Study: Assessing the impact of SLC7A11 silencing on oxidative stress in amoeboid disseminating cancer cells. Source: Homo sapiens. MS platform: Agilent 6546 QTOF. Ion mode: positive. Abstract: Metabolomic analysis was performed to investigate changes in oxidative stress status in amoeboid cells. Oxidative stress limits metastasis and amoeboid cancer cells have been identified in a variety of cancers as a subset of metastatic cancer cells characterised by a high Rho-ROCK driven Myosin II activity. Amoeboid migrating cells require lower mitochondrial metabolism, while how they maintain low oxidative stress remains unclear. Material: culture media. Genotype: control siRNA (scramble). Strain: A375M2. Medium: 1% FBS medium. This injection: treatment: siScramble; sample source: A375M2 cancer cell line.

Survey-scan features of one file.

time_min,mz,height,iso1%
3.19,191.039,1.6e5,6
3.19,283.068,4.7e4,11
3.30,203.052,6.1e5,7
3.34,104.106,2.6e5,6
3.39,118.086,1.4e5,7
3.39,685.279,1.0e5,30
3.42,162.112,8.4e4,11
3.49,122.071,9.8e5,7
3.49,144.047,3.7e5,7
3.49,113.029,7.6e4,8
3.50,365.104,2.5e5,16
3.50,114.066,2.1e5,5
3.55,132.076,1.6e5,5
3.55,767.285,9.2e4,29
3.55,570.220,6.5e4,21
3.57,745.304,2.5e5,28
3.57,263.145,5.7e4,14
3.57,176.091,5.1e4,9
3.59,146.117,7.0e4,-
3.59,298.099,5.7e4,-
3.59,474.060,4.9e4,-
3.60,430.097,3.0e5,17
3.60,452.079,1.6e5,19
3.60,203.149,1.1e5,11
3.60,527.156,9.1e4,22
3.60,301.055,7.2e4,-
3.60,294.141,5.9e4,18
3.60,116.070,5.4e4,5
3.60,158.128,4.8e4,-
3.62,569.181,4.3e5,20
3.62,490.122,2.2e5,16
3.62,366.085,1.0e5,12
3.62,344.103,8.3e4,14
3.62,167.092,7.9e4,-
3.62,512.103,7.4e4,17
3.62,110.071,7.2e4,-
3.62,229.117,6.8e4,-
3.62,112.050,5.9e4,-
3.62,591.163,5.1e4,-
3.62,144.101,4.8e4,11
3.64,272.159,4.0e5,14
3.64,362.194,3.9e5,17
3.64,130.086,1.4e5,8
3.64,199.107,5.5e4,13
3.67,182.051,8.1e4,-
3.67,412.086,5.2e4,17
3.67,204.122,4.7e4,12
3.69,601.153,3.0e5,21
3.69,130.049,8.4e4,-
3.69,361.079,6.4e4,12
3.69,311.093,5.4e4,12
3.70,620.166,4.8e5,-
3.70,618.162,1.2e5,-
3.70,180.035,7.7e4,5
3.77,1237.319,1.2e5,57
3.79,619.164,2.4e6,-
3.79,621.162,2.9e5,19
3.82,209.127,3.7e5,14
3.85,100.021,1.1e5,6
3.85,146.026,7.1e4,6
3.94,122.070,4.7e4,-
4.00,663.126,6.8e4,-
4.25,294.141,2.3e5,16
4.25,316.123,7.5e4,14
4.27,130.085,1.1e5,7
4.29,209.127,1.6e6,12
4.29,272.159,1.5e6,14
4.29,123.055,1.7e5,8
4.29,255.132,1.4e5,17
4.29,226.154,1.4e5,14
4.29,195.112,1.1e5,11
4.29,281.123,6.0e4,17
4.29,181.096,6.0e4,14
4.29,204.122,4.8e4,11
4.34,133.031,6.8e4,6
4.34,104.052,5.2e4,-
4.37,215.015,8.8e4,11
4.37,423.006,5.0e4,15
4.40,601.153,1.5e5,24
4.42,152.070,1.7e6,9
4.42,134.059,1.1e6,10
4.42,124.075,4.7e5,-
4.42,170.080,1.6e5,11
4.42,106.064,1.3e5,-
4.44,314.206,1.0e5,20
4.44,123.067,5.4e4,-
4.45,641.145,4.0e5,21
4.45,121.991,5.2e4,-
4.47,657.111,8.7e4,26
4.51,361.079,8.6e4,-
4.51,140.001,6.1e4,6
4.52,619.164,2.4e6,21
4.52,618.162,1.2e5,-
4.52,490.121,1.2e5,15
4.52,180.035,7.1e4,6
4.52,311.093,6.1e4,12
4.52,412.086,6.0e4,17
4.52,541.128,5.5e4,25
4.54,426.080,1.3e5,31
4.54,182.051,6.4e4,-
4.54,1237.319,6.3e4,46
4.56,130.049,6.1e5,6
4.56,297.038,1.3e5,15
4.56,410.102,6.8e4,35
4.59,102.054,5.5e4,-
4.62,155.080,8.9e5,8
4.62,126.054,3.2e5,8
4.64,201.086,9.0e4,11
4.66,113.070,9.9e4,8
4.66,411.030,5.7e4,17
4.67,167.996,6.6e4,7
4.69,343.959,5.7e4,8
4.69,174.013,5.1e4,9
5.27,176.970,5.5e4,-
5.29,110.975,5.6e4,-
5.31,214.917,1.4e5,-
5.31,158.960,8.1e4,-
5.31,253.078,6.4e4,14
5.31,390.880,6.2e4,-
5.31,236.899,4.9e4,-
5.36,185.091,3.9e5,11
5.37,231.096,5.3e4,-
5.51,196.115,5.2e4,-
5.54,241.117,1.0e5,-
5.59,196.906,1.0e5,-
5.59,130.097,6.6e4,-
5.61,300.165,3.7e6,15
5.61,118.920,5.8e4,-
5.64,195.112,4.3e5,-
5.77,133.031,5.1e4,9
6.06,255.132,5.0e4,15
6.07,272.159,5.4e5,14
6.07,209.127,3.2e5,13
6.11,169.096,6.1e4,13
6.11,165.024,5.5e4,7
6.12,146.026,1.4e5,-
6.14,100.021,1.3e5,-
6.16,123.054,4.3e5,9
6.16,206.051,2.3e5,7
6.16,274.038,1.4e5,9
6.21,252.056,4.1e5,9
6.21,230.048,6.0e4,7
6.36,136.075,2.2e6,9
6.36,155.080,2.5e5,9
6.36,395.989,4.8e4,-
6.37,120.052,6.0e4,-
6.39,147.043,2.7e5,-
6.39,118.064,9.2e4,-
6.41,121.064,1.5e5,-
6.41,107.048,1.3e5,9
6.41,109.064,7.0e4,-
6.42,123.043,1.3e6,9
6.42,165.053,7.2e5,10
6.42,119.048,7.0e5,-
6.42,103.053,7.9e4,11
6.44,137.059,6.8e4,-
6.46,182.080,6.7e5,10
6.46,105.044,1.0e5,8
6.46,198.952,6.1e4,-
6.47,215.015,7.1e4,9
6.47,406.943,6.9e4,10
6.59,204.062,5.1e4,12
6.62,171.111,1.2e5,11
6.69,132.101,2.1e5,7
6.69,286.174,4.7e4,18
6.72,294.104,1.4e6,13
6.72,152.069,1.4e6,10
6.72,134.059,6.4e5,10
6.72,124.075,2.4e5,10
6.72,314.205,1.1e5,22
6.72,229.153,6.3e4,16
6.72,106.064,6.3e4,-
6.72,316.086,6.3e4,12
6.72,565.218,5.7e4,33
6.72,559.138,5.6e4,22
6.74,170.080,3.4e5,10
6.76,255.096,8.4e5,13
6.76,272.122,6.3e5,12
6.76,130.049,4.2e5,-
6.76,226.117,3.0e5,13
6.76,601.152,1.7e5,23
6.76,210.094,1.5e5,-
6.79,619.163,1.5e6,21
6.79,1237.318,1.4e5,52
6.79,490.121,7.4e4,16
6.81,618.161,8.1e4,-
6.82,156.064,1.9e5,9
6.82,110.059,7.3e4,-
6.84,300.165,3.5e6,14
6.84,209.091,1.3e6,-
6.84,195.111,4.4e5,13
6.84,126.054,3.8e5,7
6.84,641.144,2.6e5,21
6.84,181.096,2.4e5,12
6.84,241.117,1.1e5,12
6.84,130.097,6.5e4,9
6.84,227.101,5.2e4,14
6.86,294.104,1.1e6,12
6.89,198.086,8.2e5,9
6.89,138.065,6.5e5,7
6.89,180.075,1.3e5,9
6.89,314.180,6.6e4,19
6.89,267.143,5.6e4,15
6.91,279.093,5.2e4,-
6.92,211.106,2.6e5,14
6.92,156.075,1.9e5,8
6.92,257.111,1.1e5,-
6.92,193.096,5.8e4,-
6.94,136.075,8.5e5,10
6.94,123.043,5.0e5,9
6.94,119.048,2.7e5,14
6.94,252.056,2.1e5,8
6.94,165.053,1.7e5,12
6.94,182.080,1.3e5,10
6.94,147.043,9.7e4,12
6.94,206.051,8.4e4,-
6.94,274.038,6.6e4,10
6.94,121.064,6.4e4,-
6.94,118.064,4.9e4,-
6.94,146.026,4.9e4,-
6.96,281.123,3.6e6,15
6.96,235.117,2.9e6,13
6.96,110.070,3.0e5,7
6.96,109.063,3.0e5,-
6.96,162.065,9.9e4,10
6.96,237.131,5.4e4,13
6.99,303.104,1.9e5,17
6.99,301.141,7.2e4,17
7.01,432.235,4.8e4,23
7.02,198.086,8.7e5,9
7.02,130.049,4.3e5,6
7.02,138.065,3.7e5,7
7.02,180.075,9.6e4,11
7.02,110.059,8.3e4,8
7.04,294.104,2.7e6,14
7.04,209.091,1.4e6,12
7.04,255.096,7.8e5,13
7.04,272.122,5.0e5,13
7.04,126.054,4.2e5,7
7.04,226.117,3.0e5,13
7.04,156.064,2.0e5,9
7.04,316.086,7.5e4,13
7.04,565.218,6.3e4,27
7.07,346.010,6.5e4,10
7.11,555.143,9.0e4,25
7.11,577.124,4.9e4,28
7.12,211.106,4.9e5,13
7.12,257.111,1.7e5,17
7.12,193.096,9.4e4,13
7.12,239.101,6.9e4,15
7.14,279.093,2.0e5,15
7.16,454.149,5.2e4,16
7.17,295.138,9.0e5,16
7.17,249.133,3.5e5,16
7.17,132.101,1.4e5,9
7.19,301.141,5.4e4,15
7.21,267.093,6.3e5,12
7.22,245.111,5.1e5,12
7.22,252.056,2.7e5,8
7.22,274.037,1.3e5,7
7.24,199.106,1.1e6,11
7.24,218.137,3.9e5,12
7.24,206.051,2.9e5,6
7.24,146.026,1.9e5,7
7.24,100.021,1.9e5,4
7.24,227.101,1.9e5,-
7.24,165.025,7.3e4,-
7.24,118.016,6.6e4,-
7.24,159.064,6.2e4,10
7.26,328.196,3.1e5,18
7.26,100.075,2.9e5,6
7.26,171.111,1.5e5,11
7.29,247.073,9.9e5,11
7.29,126.054,4.6e5,9
7.29,184.041,3.4e5,10
7.29,202.052,2.9e5,-
7.29,615.167,6.4e4,26
7.29,197.127,5.1e4,11
7.31,195.111,3.1e6,12
7.31,241.116,6.9e5,12
7.31,299.119,1.1e5,15
7.31,255.095,7.4e4,15
7.31,295.088,5.6e4,17
7.32,694.227,1.2e5,27
7.36,181.096,6.4e5,10
7.36,183.111,6.1e4,-
7.36,459.021,5.6e4,17
7.37,206.051,1.5e5,7
7.37,146.026,1.0e5,-
7.37,252.056,1.0e5,-
7.37,165.028,4.9e4,-
7.39,204.038,7.0e4,12
7.42,263.098,2.1e6,14
7.44,265.090,5.4e4,12
7.46,230.046,1.6e6,10
7.46,158.026,6.6e5,-
7.46,269.055,1.5e5,-
7.46,128.070,1.3e5,8
7.46,460.982,6.6e4,14
7.47,376.145,9.2e5,18
7.47,354.163,4.5e5,18
7.47,113.005,2.8e5,6
7.47,295.088,8.7e4,14
7.47,313.080,6.4e4,15
7.47,729.301,6.0e4,43
7.49,322.135,2.2e5,17
7.49,300.154,5.5e4,19
7.51,209.127,1.1e5,-
7.51,265.127,7.9e4,16
7.51,196.906,6.9e4,-
7.52,160.074,7.2e5,11
7.52,214.916,1.0e5,-
7.54,130.064,1.3e5,-
7.54,804.234,6.8e4,33
7.54,132.080,5.3e4,-
7.56,487.241,7.5e5,21
7.57,212.036,3.8e5,-
7.57,329.079,2.2e5,12
7.57,782.156,6.4e4,30
7.59,307.098,2.4e6,12
7.59,201.068,1.6e6,9
7.59,290.071,6.9e5,10
7.59,613.188,7.9e4,25
7.59,186.057,6.9e4,11
7.59,306.096,6.0e4,-
7.62,744.210,4.1e6,29
7.62,209.090,2.2e5,13
7.62,615.167,1.6e5,26
7.62,278.569,1.4e5,21
7.62,1487.411,1.1e5,65
7.62,666.174,7.8e4,33
7.62,248.061,5.8e4,-
7.62,156.064,4.8e4,13
7.62,142.031,4.8e4,9
7.64,130.049,2.1e5,7
7.64,743.208,2.1e5,-
7.64,490.121,1.9e5,18
7.64,255.096,1.6e5,15
7.64,372.608,1.4e5,34
7.64,361.079,1.3e5,11
7.64,427.089,7.7e4,17
7.64,436.139,7.1e4,19
7.64,180.035,6.9e4,-
7.64,311.092,6.7e4,13
7.64,745.266,5.6e4,47
7.64,143.080,5.4e4,7
7.64,412.085,5.4e4,18
7.64,246.045,5.1e4,-
7.64,238.022,5.0e4,9
7.66,182.051,5.9e4,-
7.67,726.199,2.3e5,29
7.67,255.132,5.4e4,17
7.69,397.206,2.9e6,24
7.69,209.127,8.7e5,13
7.69,766.190,2.2e5,29
7.69,391.582,7.4e4,38
7.71,419.187,2.9e5,22
7.71,200.090,5.2e4,-
7.72,120.043,6.0e4,11
7.72,433.166,5.4e4,24
7.74,328.098,2.0e5,-
7.76,555.143,2.9e5,22
7.76,214.916,1.1e5,-
7.76,196.906,8.8e4,-
7.76,118.920,5.6e4,-
7.76,158.959,5.2e4,-
7.76,577.124,5.2e4,25
7.77,263.098,6.8e5,13
7.77,264.143,2.7e5,14
7.77,310.126,4.8e4,23
7.79,195.111,1.9e6,11
7.79,241.116,3.0e5,13
7.81,376.127,7.7e4,-
7.81,137.045,4.7e4,-
7.82,201.068,8.1e5,9
7.82,521.007,5.4e4,13
7.82,128.070,5.1e4,7
7.82,289.087,5.1e4,-
7.84,329.080,2.3e6,12
7.84,307.098,1.3e6,11
7.84,290.071,4.6e5,12
7.84,158.026,2.5e5,8
7.84,212.036,1.9e5,13
7.84,113.004,9.4e4,5
7.84,345.051,8.4e4,-
7.84,351.061,8.3e4,12
7.84,635.170,6.8e4,24
7.84,328.078,5.7e4,-
7.84,613.188,5.0e4,27
7.87,118.064,1.3e5,-
7.89,468.165,1.7e5,25
7.89,490.146,1.2e5,23
7.91,555.142,1.1e5,25
7.91,577.123,4.9e4,27
7.92,120.080,1.2e7,11
7.92,103.053,4.4e6,10
7.92,107.048,7.8e5,8
7.92,105.044,7.0e5,7
7.92,166.085,3.9e5,10
7.92,131.048,2.1e5,12
